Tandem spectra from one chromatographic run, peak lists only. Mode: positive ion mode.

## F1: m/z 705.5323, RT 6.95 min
INTENSE [> 25 %]: [117.0886 / 365.1342]
MODERATE [5–25 %]: [115.0730 / 115.1084 / 173.1534 / 175.1313 / 233.1744 / 287.0239 / 291.2139 / 305.8972 / 319.1758 / 366.1404 / 386.2383 / 391.3111 / 408.3051 / 643.6959]
FAINT [≤ 5 %]: [157.1012 / 157.1215 / 195.1473 / 231.1936 / 249.0270 / 309.2867 / 349.9015 / 481.3136]

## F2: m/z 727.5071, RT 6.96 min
INTENSE [> 25 %]: [727.5112]
MODERATE [5–25 %]: [210.1107 / 221.0276 / 243.1707 / 301.2221 / 304.9799 / 309.2800 / 343.0685 / 496.2658 / 563.2591 / 664.4539 / 685.4453 / 725.0060 / 725.0585 / 725.5339 / 725.5939]
FAINT [≤ 5 %]: [85.1004 / 201.0229 / 235.1545 / 281.2384 / 327.0795 / 331.0643 / 337.1038 / 373.3462 / 382.1824 / 439.2027 / 451.5364 / 549.9890 / 552.3336 / 559.4364 / 616.0263 / 683.0428 / 692.1453 / 709.6235 / 718.1180 / 725.1567]

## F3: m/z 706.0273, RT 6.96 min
INTENSE [> 25 %]: [365.1333]
MODERATE [5–25 %]: [97.0606 / 108.0838 / 115.0762 / 115.1097 / 116.1104 / 117.0862 / 145.1216 / 155.0736 / 173.1497 / 174.1466 / 175.1257 / 182.0890 / 197.1455 / 203.1631 / 203.8827 / 224.1743 / 227.2002 / 229.0360 / 233.1659 / 234.1728 / 241.2221 / 366.1327 / 367.1478 / 393.1962 / 395.1525 / 407.2962 / 479.3429 / 517.3136]
FAINT [≤ 5 %]: [83.0587 / 87.0392 / 118.0914 / 171.1012 / 209.1219 / 284.2610 / 495.4590]

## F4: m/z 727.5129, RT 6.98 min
INTENSE [> 25 %]: [727.5076]
MODERATE [5–25 %]: [174.1547 / 307.2583 / 365.1405 / 559.4175 / 648.4557 / 685.4474 / 725.5294 / 725.5881 / 725.8253]
FAINT [≤ 5 %]: [109.0957 / 134.1154 / 214.1560 / 231.1999 / 232.1162 / 243.1287 / 243.1774 / 263.2361 / 272.1732 / 309.2760 / 368.1762 / 408.0494 / 411.3362 / 468.3015 / 496.2981 / 505.0130 / 514.4816 / 594.3992 / 625.3787 / 663.4646 / 664.4567 / 667.1029 / 679.4692 / 696.2475 / 709.6744 / 725.0579]

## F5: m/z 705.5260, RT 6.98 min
INTENSE [> 25 %]: [117.0894 / 365.1367]
MODERATE [5–25 %]: [101.0936 / 115.1066 / 159.1357 / 166.1266 / 173.1504 / 174.1412 / 175.0938 / 175.1294 / 177.1188 / 213.7891 / 224.1688 / 227.1740 / 231.1944 / 233.1747 / 234.1808 / 248.7428 / 261.7047 / 304.2310 / 337.1078 / 366.1447 / 367.1450 / 421.3318 / 523.4662 / 627.2913]
FAINT [≤ 5 %]: [138.9270 / 145.1023 / 217.1871 / 219.8040 / 255.2272 / 291.2139 / 365.0901 / 409.2675 / 427.2965 / 646.2697]

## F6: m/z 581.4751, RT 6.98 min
INTENSE [> 25 %]: [581.4782]
MODERATE [5–25 %]: [95.0770 / 114.0961 / 149.0624 / 281.2546 / 312.1850 / 318.3034 / 466.7366 / 578.6508 / 578.9068 / 579.5120 / 579.6650]
FAINT [≤ 5 %]: [123.0780 / 219.1688 / 221.0792 / 223.0692 / 249.1431 / 251.0607 / 255.0444 / 262.2538 / 269.1688 / 277.1693 / 277.2107 / 282.2556 / 283.2206 / 295.2228 / 299.0578 / 306.9798 / 323.1462 / 338.1099 / 434.2327 / 447.0205 / 510.0123 / 537.8654 / 561.3827 / 579.5857]

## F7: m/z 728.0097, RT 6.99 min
INTENSE [> 25 %]: [728.0099]
MODERATE [5–25 %]: [185.1374 / 559.4335 / 685.4307 / 725.0275 / 725.4863 / 725.5907 / 726.0414]
FAINT [≤ 5 %]: [81.0243 / 115.1098 / 121.0573 / 165.0963 / 191.1658 / 194.1090 / 195.0947 / 257.2501 / 270.2478 / 273.2631 / 288.6884 / 301.0695 / 309.2917 / 311.2977 / 330.2388 / 337.1041 / 384.1374 / 427.1389 / 503.3615 / 543.4355 / 601.4222 / 608.3838 / 608.4336 / 625.3821 / 664.4515 / 665.4564 / 725.5269 / 726.1653]

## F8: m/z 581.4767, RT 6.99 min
INTENSE [> 25 %]: [581.4760]
MODERATE [5–25 %]: [277.2165 / 325.1261 / 337.1125 / 483.2563 / 558.0202 / 578.6575 / 579.2963 / 579.5372 / 579.6660]
FAINT [≤ 5 %]: [109.0607 / 115.9577 / 157.0855 / 193.1659 / 195.0637 / 195.1013 / 202.9926 / 205.1460 / 207.0662 / 224.1004 / 227.2010 / 247.1051 / 269.0002 / 269.1491 / 282.7099 / 292.0789 / 293.2150 / 318.3015 / 341.2606 / 379.2965 / 446.2599 / 473.2624 / 538.1466 / 541.9445 / 546.4829 / 564.5363]

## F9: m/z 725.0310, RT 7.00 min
INTENSE [> 25 %]: [231.2005 / 308.3061 / 439.2131 / 495.2664 / 607.3891 / 608.3988 / 655.3809 / 663.4561 / 664.4542 / 666.4547 / 685.4362]
MODERATE [5–25 %]: [115.1062 / 161.0992 / 166.1226 / 201.0390 / 234.1582 / 234.8435 / 241.2167 / 262.2545 / 267.1611 / 269.2437 / 272.2009 / 291.2150 / 330.2323 / 392.2797 / 458.2793 / 484.3504 / 551.3260 / 552.3256 / 553.3374 / 574.8964 / 609.5803 / 615.5821 / 672.3400 / 686.5220 / 721.4656]

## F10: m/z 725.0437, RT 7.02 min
INTENSE [> 25 %]: [101.0928 / 495.2634 / 551.3284 / 552.3353 / 607.3956 / 608.4095 / 663.4581 / 664.4526 / 685.4282]
MODERATE [5–25 %]: [107.0876 / 115.1123 / 158.1510 / 214.1454 / 215.1530 / 237.0442 / 241.2027 / 244.1628 / 265.2233 / 277.1243 / 294.1672 / 331.2487 / 337.1904 / 340.2964 / 345.2280 / 382.0742 / 439.1996 / 553.3417 / 571.8789 / 591.5030 / 611.9883 / 665.4448 / 685.2444 / 686.4689 / 709.0700 / 711.2900 / 721.6132]

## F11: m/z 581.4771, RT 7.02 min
INTENSE [> 25 %]: [581.4784]
MODERATE [5–25 %]: [137.0523 / 147.1073 / 158.9497 / 158.9874 / 160.1457 / 161.0534 / 209.0749 / 227.2042 / 233.2254 / 243.1073 / 246.0000 / 262.2566 / 263.2612 / 266.1497 / 267.1265 / 281.2684 / 293.1703 / 297.8343 / 354.0879 / 391.7812 / 411.3700 / 490.8497 / 549.2323 / 551.4891 / 562.4837 / 567.8186 / 578.6591 / 579.6735]
FAINT [≤ 5 %]: [158.1532 / 177.1157 / 216.1456 / 298.2729 / 301.1771 / 303.8488 / 336.9424]

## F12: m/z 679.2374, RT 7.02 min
INTENSE [> 25 %]: [337.1035 / 365.1353 / 366.1427]
MODERATE [5–25 %]: [338.1049 / 677.4818]
FAINT [≤ 5 %]: [283.2617]

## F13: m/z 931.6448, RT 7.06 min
INTENSE [> 25 %]: [931.6409]
MODERATE [5–25 %]: [89.0533 / 99.0778 / 117.0888 / 118.0948 / 137.1063 / 157.1236 / 185.1111 / 215.1642 / 233.1788 / 243.1535 / 302.7006 / 375.0806 / 389.2686 / 403.3031 / 429.2710 / 453.9359 / 461.2345 / 503.3181 / 516.8456 / 563.3796 / 590.3630 / 602.3796 / 604.9471 / 616.1099 / 732.3381 / 751.0436 / 795.5311 / 829.8261 / 853.5700 / 856.1091 / 921.6646 / 928.1407 / 928.6413 / 929.1493 / 929.6379]

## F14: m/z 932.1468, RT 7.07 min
INTENSE [> 25 %]: [930.6311 / 932.1436]
MODERATE [5–25 %]: [99.0749 / 102.0931 / 115.0734 / 155.1827 / 185.1123 / 224.1685 / 251.1101 / 313.1900 / 337.1107 / 357.1631 / 383.2448 / 387.2785 / 406.8439 / 445.0809 / 466.3572 / 467.8130 / 507.3350 / 588.9684 / 603.4169 / 621.4009 / 634.3860 / 636.5542 / 651.0352 / 679.4202 / 737.5056 / 795.5659 / 836.5883 / 866.0573 / 882.1724 / 927.6339 / 928.6652 / 929.1697 / 929.6556 / 930.1602]

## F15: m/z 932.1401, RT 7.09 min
INTENSE [> 25 %]: [932.1459]
MODERATE [5–25 %]: [115.0576 / 203.0963 / 261.1346 / 309.2787 / 331.7349 / 337.1054 / 369.2425 / 388.7548 / 485.3354 / 505.3305 / 583.8814 / 737.4996 / 795.5416 / 882.0168 / 911.6164 / 929.1551 / 929.6693 / 930.6315]
FAINT [≤ 5 %]: [97.0576 / 108.0543 / 215.1640 / 233.1706 / 314.1772 / 320.0775 / 355.0732 / 360.2522 / 430.3188 / 489.0807 / 538.4872 / 630.4603 / 789.4151 / 906.9003 / 922.1356 / 924.1155 / 930.1861]

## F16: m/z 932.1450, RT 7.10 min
INTENSE [> 25 %]: [932.1461]
MODERATE [5–25 %]: [101.0879 / 554.3774 / 679.4597 / 737.4988 / 929.1622 / 929.6598 / 930.1714 / 930.6432]
FAINT [≤ 5 %]: [175.1319 / 186.1238 / 197.0024 / 235.1579 / 302.2104 / 325.1834 / 331.2187 / 340.1844 / 347.0584 / 357.1995 / 389.2788 / 390.2543 / 427.2534 / 445.2689 / 447.2596 / 467.8264 / 481.2009 / 503.3343 / 505.3462 / 563.3723 / 621.4778 / 623.4762 / 659.4542 / 850.0965 / 852.9167 / 883.5072 / 929.6058]

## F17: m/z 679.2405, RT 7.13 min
INTENSE [> 25 %]: [337.1047 / 365.1358]
MODERATE [5–25 %]: [338.1038 / 366.1382]

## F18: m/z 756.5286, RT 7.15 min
INTENSE [> 25 %]: [756.5267]
MODERATE [5–25 %]: [99.0750 / 185.1326 / 214.1642 / 217.1053 / 220.2103 / 231.1929 / 232.0481 / 234.1829 / 267.1802 / 294.2145 / 295.1180 / 301.7211 / 313.0631 / 315.0975 / 325.2334 / 337.1151 / 365.1884 / 369.1917 / 380.2395 / 409.3948 / 411.2852 / 464.8285 / 467.8046 / 496.3313 / 554.3877 / 602.3647 / 641.4324 / 670.4772 / 682.4675 / 753.3325 / 753.6139 / 754.0535 / 754.5569 / 754.6204 / 754.7516]

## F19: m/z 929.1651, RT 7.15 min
INTENSE [> 25 %]: [175.1276 / 215.1958 / 441.3119 / 621.4158 / 795.5369 / 853.5902 / 929.1602]
MODERATE [5–25 %]: [157.1013 / 235.1596 / 237.0882 / 285.0205 / 324.6798 / 349.2629 / 356.0800 / 367.2760 / 376.0630 / 418.7896 / 448.9543 / 499.3534 / 505.8618 / 549.0685 / 557.1094 / 564.3524 / 571.1763 / 593.0603 / 621.3831 / 622.4209 / 645.1415 / 651.4709 / 652.3747 / 679.4454 / 723.6414 / 911.6356 / 927.1334 / 927.2061 / 927.5851]

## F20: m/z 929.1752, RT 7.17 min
INTENSE [> 25 %]: [175.1324 / 186.1219 / 206.1297 / 215.1357 / 293.2055 / 330.2099 / 438.7822 / 486.4404 / 621.4526 / 641.4791 / 737.5099 / 795.5355 / 834.7696 / 926.5326]
MODERATE [5–25 %]: [99.0758 / 262.1915 / 275.2859 / 292.2203 / 309.2928 / 433.2762 / 445.2773 / 447.3119 / 455.3184 / 505.3382 / 506.3313 / 534.4062 / 563.3806 / 582.4104 / 585.8580 / 640.0448 / 738.5160 / 752.0115 / 757.5289 / 777.5208 / 805.5701 / 877.7817]

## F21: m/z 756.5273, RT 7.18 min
INTENSE [> 25 %]: [756.5239]
MODERATE [5–25 %]: [89.0501 / 115.1117 / 117.0893 / 173.1567 / 197.1105 / 224.8714 / 225.0277 / 231.2036 / 267.2036 / 289.2385 / 329.2291 / 337.1121 / 405.8217 / 447.3098 / 495.2685 / 548.0071 / 548.4876 / 559.0865 / 581.4669 / 604.5588 / 638.9863 / 673.2858 / 689.3631 / 752.7854 / 753.5936 / 754.0460 / 754.1044 / 754.5425]
FAINT [≤ 5 %]: [133.9288 / 219.8515 / 310.9699 / 312.2577 / 351.2507 / 543.3758 / 675.0381]

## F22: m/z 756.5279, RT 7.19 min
INTENSE [> 25 %]: [756.5244]
MODERATE [5–25 %]: [81.0274 / 169.1200 / 173.1468 / 214.1509 / 233.1740 / 272.1981 / 272.7007 / 281.0953 / 283.1074 / 283.2705 / 323.3599 / 329.0722 / 342.2290 / 365.1285 / 371.2416 / 396.9574 / 418.2668 / 601.8509 / 626.9645 / 648.9836 / 696.2101 / 733.3269 / 738.2245 / 752.7842 / 753.5845 / 754.5571]
FAINT [≤ 5 %]: [201.0345 / 345.9998 / 507.4441 / 537.2402 / 545.3715 / 547.4614 / 592.2968 / 735.7334 / 754.0410]

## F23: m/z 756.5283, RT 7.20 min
INTENSE [> 25 %]: [756.5264]
MODERATE [5–25 %]: [85.0952 / 157.1062 / 228.8023 / 272.1998 / 286.8600 / 287.1825 / 324.6943 / 395.2768 / 438.2932 / 445.2349 / 525.8733 / 642.4728 / 753.5672 / 753.6456 / 754.0403 / 754.5652]
FAINT [≤ 5 %]: [81.0240 / 167.1062 / 173.1448 / 239.1099 / 253.1392 / 265.1392 / 309.2233 / 351.2452 / 351.2800 / 362.2455 / 386.2201 / 388.2927 / 413.2199 / 467.8050 / 496.3041 / 497.1252 / 554.3514 / 645.1215 / 712.8622]

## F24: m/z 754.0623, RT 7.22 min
INTENSE [> 25 %]: [118.9517 / 173.1679 / 179.1030 / 183.2301 / 185.1363 / 198.1517 / 232.2009 / 233.1706 / 239.1142 / 272.7012 / 295.0629 / 298.1682 / 309.2798 / 314.2777 / 330.2008 / 381.9434 / 388.2599 / 388.2983 / 400.2651 / 437.2094 / 437.7872 / 479.1357 / 481.3024 / 484.3322 / 524.8420 / 531.8539 / 562.3704 / 574.2460 / 597.4309 / 606.9058 / 655.3030 / 684.0408 / 705.1484 / 732.8799 / 751.3602 / 752.5151]

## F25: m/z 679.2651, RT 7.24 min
INTENSE [> 25 %]: [337.1063 / 365.1354 / 366.1394]
MODERATE [5–25 %]: [338.1085]

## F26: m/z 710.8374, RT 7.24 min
INTENSE [> 25 %]: [365.1334]
MODERATE [5–25 %]: [117.0877 / 132.0675 / 137.1068 / 157.1011 / 171.1415 / 175.1307 / 186.1236 / 206.1441 / 243.1551 / 349.2614 / 366.1423 / 447.3242 / 707.5735 / 708.5928]
FAINT [≤ 5 %]: [118.0852 / 157.1179 / 165.8677 / 215.8195 / 263.1194 / 302.7136 / 367.1518 / 369.1904 / 491.0450 / 621.2764]

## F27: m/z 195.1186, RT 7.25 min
INTENSE [> 25 %]: [89.0544 / 195.1214]
MODERATE [5–25 %]: [107.0688 / 133.0859 / 151.0870 / 152.0906 / 155.9283 / 165.9861 / 170.9436 / 172.9419]
FAINT [≤ 5 %]: [188.9593]

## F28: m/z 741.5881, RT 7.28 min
INTENSE [> 25 %]: [741.5838]
MODERATE [5–25 %]: [115.0716 / 117.0952 / 130.0966 / 133.0816 / 153.0869 / 173.1576 / 189.0151 / 194.1346 / 214.1356 / 215.1508 / 255.2390 / 279.1479 / 281.1019 / 291.2198 / 295.1656 / 299.1671 / 307.7090 / 311.2896 / 331.2012 / 351.2230 / 353.1545 / 357.0679 / 359.1674 / 393.1975 / 405.1416 / 433.2978 / 434.2966 / 441.1737 / 442.0529 / 495.4411 / 591.2963 / 663.5018 / 720.0695 / 739.5536 / 739.5803]

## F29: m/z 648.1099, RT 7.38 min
INTENSE [> 25 %]: [337.1050 / 648.1052]
MODERATE [5–25 %]: [338.1064]
FAINT [≤ 5 %]: [447.2938]

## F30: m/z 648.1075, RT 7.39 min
INTENSE [> 25 %]: [337.1058]
MODERATE [5–25 %]: [338.1056 / 648.1086]

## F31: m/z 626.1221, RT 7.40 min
INTENSE [> 25 %]: [623.0307]
MODERATE [5–25 %]: [117.0873 / 541.0056 / 622.0312 / 624.0361]
FAINT [≤ 5 %]: [246.9216]

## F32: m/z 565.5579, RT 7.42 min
INTENSE [> 25 %]: [209.1168 / 282.2798 / 299.3042 / 310.3104]
MODERATE [5–25 %]: [237.1143 / 281.2908 / 283.2881 / 293.1748 / 300.3134 / 309.3264 / 311.3165 / 327.3376 / 337.1049 / 507.4025 / 508.4310 / 563.4681]
FAINT [≤ 5 %]: [125.0572 / 371.0522]

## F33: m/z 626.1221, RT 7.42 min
INTENSE [> 25 %]: [623.0318]
MODERATE [5–25 %]: [117.0877 / 541.0074 / 622.0313 / 624.0336]
FAINT [≤ 5 %]: [245.9340 / 247.9340 / 413.9874 / 540.0052]

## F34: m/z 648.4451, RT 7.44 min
INTENSE [> 25 %]: [337.1046]
MODERATE [5–25 %]: [338.1063 / 648.4438]

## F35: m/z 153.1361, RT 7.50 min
INTENSE [> 25 %]: [153.1361]
MODERATE [5–25 %]: [112.0859 / 136.0927]
FAINT [≤ 5 %]: [111.0538 / 125.0770 / 125.1085 / 135.1143 / 136.0557]

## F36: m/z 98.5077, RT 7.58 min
INTENSE [> 25 %]: [86.9994 / 96.0042]
MODERATE [5–25 %]: [76.9943 / 77.9932 / 89.0029 / 90.9453 / 97.0038]
FAINT [≤ 5 %]: [86.0025]

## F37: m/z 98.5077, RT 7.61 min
INTENSE [> 25 %]: [86.9988 / 96.0043]
MODERATE [5–25 %]: [77.9917 / 90.9435 / 97.0047]

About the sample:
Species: Homo sapiens
Acquired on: maXis
Run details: material: skin; clinical group: healthy
Data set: DrugMetabolism
Repository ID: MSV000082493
